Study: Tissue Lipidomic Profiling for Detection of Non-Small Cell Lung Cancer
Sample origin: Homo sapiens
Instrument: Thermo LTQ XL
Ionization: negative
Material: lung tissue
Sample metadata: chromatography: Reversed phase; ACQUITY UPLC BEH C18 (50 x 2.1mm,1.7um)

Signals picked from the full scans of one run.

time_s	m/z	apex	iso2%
185	781.5205	8.9e4	-
185	321.2193	8.9e4	-
185	545.4199	8.3e4	-
185	549.4513	7.8e4	-
185	196.0095	7.5e4	-
185	174.0395	7.4e4	-
185	752.4866	7.2e4	-
185	245.1023	6.8e4	-
185	231.0864	6.4e4	-
185	437.3628	5.0e4	-
185	345.1546	4.8e4	-
185	122.9742	4.7e4	-
185	188.9407	4.6e4	-
185	172.0503	4.4e4	-
185	771.5005	4.3e4	-
185	259.1181	4.2e4	-
185	105.0177	4.1e4	-
185	254.9256	3.7e4	-
185	527.4095	3.5e4	-
186	383.3159	4.9e5	-
186	593.4778	4.1e5	-
186	148.9978	4.0e5	-
186	217.0474	3.6e5	-
186	215.0318	2.9e5	-
186	129.0178	2.3e5	-
186	279.0382	2.0e5	-
186	325.1837	1.9e5	-
186	451.3788	1.8e5	-
186	458.1441	1.7e5	-
186	147.0283	1.5e5	-
186	778.5020	1.5e5	-
186	165.0390	1.4e5	-
186	425.3628	1.4e5	-
186	577.4832	1.4e5	-
186	116.9269	1.3e5	-
186	367.2634	1.2e5	-
186	217.0291	1.1e5	-
186	237.0256	1.1e5	-
186	126.0011	1.1e5	-
186	308.0981	1.1e5	-
186	517.3886	1.0e5	-
186	145.0604	9.4e4	-
186	547.4359	8.6e4	-
186	523.4361	8.2e4	-
186	537.4144	7.6e4	-
186	183.9987	6.9e4	-
186	337.2048	6.4e4	-
186	173.0447	6.4e4	-
186	139.9974	6.2e4	-
186	477.3941	6.2e4	-
186	653.3002	5.9e4	-
186	288.0718	5.9e4	-
186	231.0150	5.4e4	-
186	163.0246	5.2e4	-
186	306.0827	5.1e4	-
186	313.2379	5.1e4	-
186	204.9879	5.0e4	-
186	321.2099	4.9e4	-
186	311.2222	4.8e4	-
186	169.0857	4.6e4	-
186	141.0013	4.5e4	-
186	211.9938	4.4e4	-
186	551.4667	4.1e4	-
186	815.5256	3.7e4	-
186	127.0749	3.3e4	-
186	259.0818	3.3e4	-
187	121.0028	4.6e5	-
187	165.0179	4.1e5	-
187	503.4100	2.1e5	-
187	576.4705	1.4e5	-
187	178.8577	1.1e5	-
187	472.3456	9.6e4	-
187	236.0954	8.0e4	-
187	252.0726	7.6e4	-
187	135.0168	7.3e4	-
187	269.2116	6.7e4	-
187	206.0196	6.4e4	-
187	151.0247	6.3e4	-
187	299.2584	5.4e4	-
187	256.0586	5.3e4	-
187	227.1279	5.2e4	-
187	202.0349	4.7e4	-
187	201.0757	4.3e4	-
187	154.0244	3.7e4	-
188	815.4859	4.5e5	19
188	490.3561	4.2e5	-
188	501.3940	2.9e5	-
188	754.5016	2.3e5	-
188	575.4673	2.2e5	-
188	457.1430	9.3e4	-
188	765.4696	7.3e4	-
188	650.4384	6.8e4	-
188	523.3246	6.4e4	-
188	167.0085	6.3e4	-
188	180.0036	5.1e4	-
188	297.1525	4.9e4	-
188	153.0291	4.5e4	-
188	439.3783	4.4e4	-
188	178.0245	4.0e4	-
188	529.3680	3.9e4	-
190	311.1681	1.4e5	-
190	441.3365	1.3e5	-
190	162.8377	1.2e5	-
190	529.4252	8.3e4	-
190	180.0311	7.8e4	-
190	168.0037	7.5e4	-
190	624.4233	6.7e4	-
190	281.0353	5.5e4	-
190	183.0034	4.8e4	-
190	230.0309	4.6e4	-
190	468.1348	4.5e4	-
190	193.0346	4.3e4	-
190	314.8823	3.9e4	-
190	149.0342	3.2e4	-
191	136.0137	2.4e5	-
191	444.3600	1.3e5	-
191	160.8406	1.2e5	-
191	236.1045	9.9e4	-
191	473.2817	6.6e4	-
191	221.1537	6.2e4	-
191	173.1031	4.9e4	-
191	162.0295	4.7e4	-
191	264.0634	4.7e4	-
191	122.0313	4.6e4	-
191	120.0187	4.2e4	-
191	481.3309	4.1e4	-
191	772.5115	3.7e4	-
191	207.0035	3.5e4	-
191	157.0856	3.0e4	-
192	164.9928	1.8e5	-
192	298.0692	1.2e5	-
192	100.9320	9.5e4	-
192	677.4333	5.8e4	-
192	166.0212	3.4e4	-
192	124.9898	3.3e4	-
192	241.1436	3.2e4	-
192	776.4855	2.9e4	-
193	136.9977	3.7e5	-
193	135.9695	1.4e5	-
193	179.0337	5.8e4	-
193	134.0457	5.7e4	-
193	235.9251	5.3e4	-
193	188.9406	4.8e4	-
193	325.0881	4.7e4	-
193	170.0446	4.2e4	-
193	149.0454	3.8e4	-
193	166.0245	3.7e4	-
193	219.0080	3.4e4	-
193	840.5379	3.2e4	-
193	300.0662	3.2e4	-
194	583.3763	5.1e5	30
194	536.3713	1.5e5	-
194	211.0352	1.4e5	-
194	460.3296	1.0e5	-
194	147.0185	4.1e4	-
195	590.4454	1.8e5	-
195	593.4052	1.3e5	-
195	171.8329	8.3e4	-
195	741.4704	6.9e4	-
195	562.3865	6.4e4	-
195	136.0330	3.8e4	-
195	187.0604	3.2e4	-
195	219.0147	2.7e4	-
197	159.9742	7.5e4	-
197	341.3054	6.7e4	-
197	1174.9081	5.7e4	-
197	477.3243	2.7e4	-
198	115.9191	4.0e5	-
198	491.3403	3.1e5	-
198	818.5543	9.7e4	-
198	212.8485	9.6e4	-
198	116.9193	6.9e4	-
198	179.8589	5.3e4	-
198	862.5799	4.3e4	-
198	192.0038	3.1e4	-
198	411.3837	3.0e4	-
198	140.0239	2.8e4	-
199	235.1000	5.3e4	-
199	368.2668	3.3e4	-
200	489.2519	3.3e4	-
201	844.5683	9.1e4	-
201	162.8920	3.4e4	-
201	199.0963	3.2e4	-
201	161.0343	2.7e4	-
202	860.5640	5.3e4	-
202	531.3448	5.1e4	-
204	517.2649	7.6e4	-
204	518.2665	4.2e4	-
204	579.3883	3.1e4	-
205	479.3554	1.7e5	-
205	299.9183	1.1e5	-
205	756.5161	4.8e4	-
205	859.5522	4.0e4	-
205	143.0347	3.5e4	-
206	691.5022	3.0e5	10
206	816.5375	5.2e4	-
206	626.5103	3.8e4	-
206	155.8642	3.1e4	-
206	239.0275	3.1e4	-
206	325.2166	2.9e4	-
206	198.0400	2.7e4	-
207	432.3599	3.2e5	-
207	163.0387	3.3e4	-
207	155.0699	3.1e4	-
207	599.4915	2.9e4	-
208	197.8067	8.5e4	-
208	573.3186	4.9e4	-
208	288.9343	3.8e4	-
208	504.4131	3.2e4	-
208	146.9645	3.0e4	-
209	842.5532	1.1e5	-
209	698.9096	8.6e4	-
209	899.5282	4.7e4	-
209	157.0140	4.6e4	-
209	199.8038	4.0e4	-
209	884.5644	3.8e4	-
209	145.0392	3.0e4	-
211	121.0027	3.4e5	-
211	768.4889	2.1e5	-
211	500.3770	5.4e4	-
211	886.5804	5.2e4	-
211	760.4904	4.7e4	-
211	707.3817	3.9e4	-
211	694.4650	3.4e4	-
211	757.5208	3.4e4	-
211	785.5036	3.3e4	-
211	1139.6676	3.0e4	-
212	230.0310	3.8e4	-
212	902.5453	3.8e4	-
213	636.4601	1.6e5	-
213	608.3928	7.8e4	-
213	160.0503	3.9e4	-
213	170.0093	2.9e4	-
213	399.3471	2.9e4	-
214	868.5689	5.9e4	-
214	706.8808	3.9e4	-
214	214.8453	3.8e4	-
214	749.5439	3.3e4	-
214	207.0036	2.8e4	-
214	786.5051	2.7e4	-
215	767.4856	4.5e5	-
215	610.4446	1.4e5	-
215	209.8487	6.4e4	-
215	802.5586	4.4e4	-
215	173.0087	2.7e4	-
217	546.3918	1.6e5	-
217	520.3760	1.4e5	-
217	133.0392	5.0e4	-
217	724.9090	2.9e4	-
217	186.0126	2.9e4	-
219	134.8931	2.0e5	-
219	717.4713	1.1e5	-
219	174.8596	9.1e4	-
219	118.9910	4.3e4	-
219	766.4764	4.2e4	-
219	719.8874	4.1e4	-
219	143.0340	4.0e4	-
219	226.9774	3.4e4	-
219	607.3894	3.2e4	-
219	120.0551	3.1e4	-
220	130.0395	7.3e4	-
220	637.4314	6.4e4	-
220	627.4026	4.2e4	-
220	850.5219	3.2e4	-
220	173.1170	3.2e4	-
221	1123.6729	1.0e5	-
221	118.0395	4.1e4	-
221	560.4338	3.5e4	-
221	742.4731	3.5e4	-
221	662.4750	3.2e4	-
222	917.5391	7.8e4	-
222	736.4905	6.9e4	-
222	885.4889	6.5e4	-
222	197.9619	3.6e4	-
222	828.5736	3.3e4	-
224	738.5066	1.5e5	-
224	762.5069	1.1e5	-
224	197.8068	1.1e5	-
224	195.8097	1.1e5	-
224	163.0499	3.4e4	-
225	355.3211	2.7e5	-
225	381.3365	2.7e5	-
225	136.9977	1.9e5	-
225	779.5550	5.2e4	-
225	106.0394	3.6e4	-
225	199.0963	2.7e4	-
226	929.5177	8.0e4	-
226	820.5672	6.5e4	-
226	407.1678	5.9e4	-
226	1049.0101	3.2e4	-
226	181.0503	3.2e4	-
226	193.0142	2.7e4	-
227	764.5222	1.2e5	-
227	901.5431	9.4e4	-
227	132.0551	4.2e4	-
227	194.0096	3.5e4	-
228	604.4607	1.3e5	-
228	923.5040	1.2e5	18
228	854.4963	1.2e5	-
228	1149.6887	1.2e5	24
228	743.5337	3.6e4	-
228	826.5223	2.9e4	-
228	720.4808	2.8e4	-
228	753.4549	2.7e4	-
230	121.0391	7.7e4	-
230	187.0606	2.8e4	-
230	250.1442	2.7e4	-
231	153.8671	4.6e4	-
231	879.5021	3.8e4	-
231	611.4072	3.3e4	-
231	805.5006	3.1e4	-
231	159.1012	2.7e4	-
232	818.5513	5.8e4	-
232	555.4406	5.1e4	-
232	900.5746	4.7e4	-
233	121.0027	3.7e5	-
233	705.5179	1.9e5	-
233	180.8582	1.4e5	-
233	780.5173	1.4e5	-
233	776.4974	1.1e5	-
233	493.3712	7.9e4	-
233	590.4446	7.3e4	-
233	423.3261	6.0e4	-
233	219.0147	4.1e4	-
233	170.0346	3.6e4	-
233	145.0855	3.5e4	-
233	790.5331	3.4e4	-
233	383.3161	3.3e4	-
233	381.2791	3.1e4	-
233	593.4771	3.1e4	-
233	135.8932	3.0e4	-
234	655.4207	1.2e5	-
234	158.0808	6.7e4	-
234	861.4885	3.8e4	-
235	746.4958	6.7e4	-
235	256.9543	6.1e4	-
235	299.2584	3.4e4	-
235	325.2165	3.1e4	-
235	827.5612	3.1e4	-
235	283.1908	2.9e4	-
235	621.4360	2.8e4	-
237	872.5436	8.3e4	-
237	125.0228	3.5e4	-
237	158.9771	2.8e4	-
238	856.5689	4.9e4	-
238	199.0963	3.5e4	-
238	829.4866	3.1e4	-
239	763.5594	3.8e5	-
239	109.0391	6.6e4	-
239	765.5648	6.2e4	-
239	862.5799	3.1e4	-
239	124.0388	2.7e4	-
240	121.0027	3.7e5	-
240	136.9977	2.3e5	-
240	574.4500	1.6e5	-
240	177.8586	1.0e5	-
240	136.8901	7.2e4	-
240	176.8576	7.0e4	-
240	206.8496	6.9e4	-
240	182.8601	5.7e4	-
240	182.8554	5.2e4	-
240	211.8490	3.6e4	-
240	149.9817	3.0e4	-
241	134.8931	2.6e5	-
241	855.5019	2.3e5	-
241	805.4849	7.4e4	-
241	678.4707	5.3e4	-
241	208.8475	4.7e4	-
241	1119.7122	3.5e4	-
241	155.8642	3.1e4	-
241	193.0142	2.9e4	-
241	179.0700	2.7e4	-
242	148.9978	3.4e5	-
242	764.5628	1.9e5	-
242	731.5336	1.5e5	-
242	837.4888	8.3e4	-
242	870.5844	7.5e4	-
242	215.0194	6.3e4	-
242	109.0027	5.1e4	-
242	931.5325	3.0e4	-
242	302.0511	2.8e4	-
244	652.4552	1.6e5	-
244	160.8405	1.6e5	-
244	938.5905	9.4e4	-
244	123.9005	7.7e4	-
244	226.8002	6.8e4	-
244	869.4268	4.0e4	-
244	806.5325	3.6e4	-
244	922.5586	3.4e4	-
244	161.0343	3.4e4	-
244	840.5386	3.0e4	-
245	132.8663	4.5e5	-
245	162.8376	1.8e5	-
245	224.8025	1.1e5	-
245	195.8096	1.0e5	-
245	197.8068	9.8e4	-
245	249.9773	9.4e4	-
245	830.4958	8.6e4	-
245	846.5843	6.3e4	-
245	183.0657	2.8e4	-
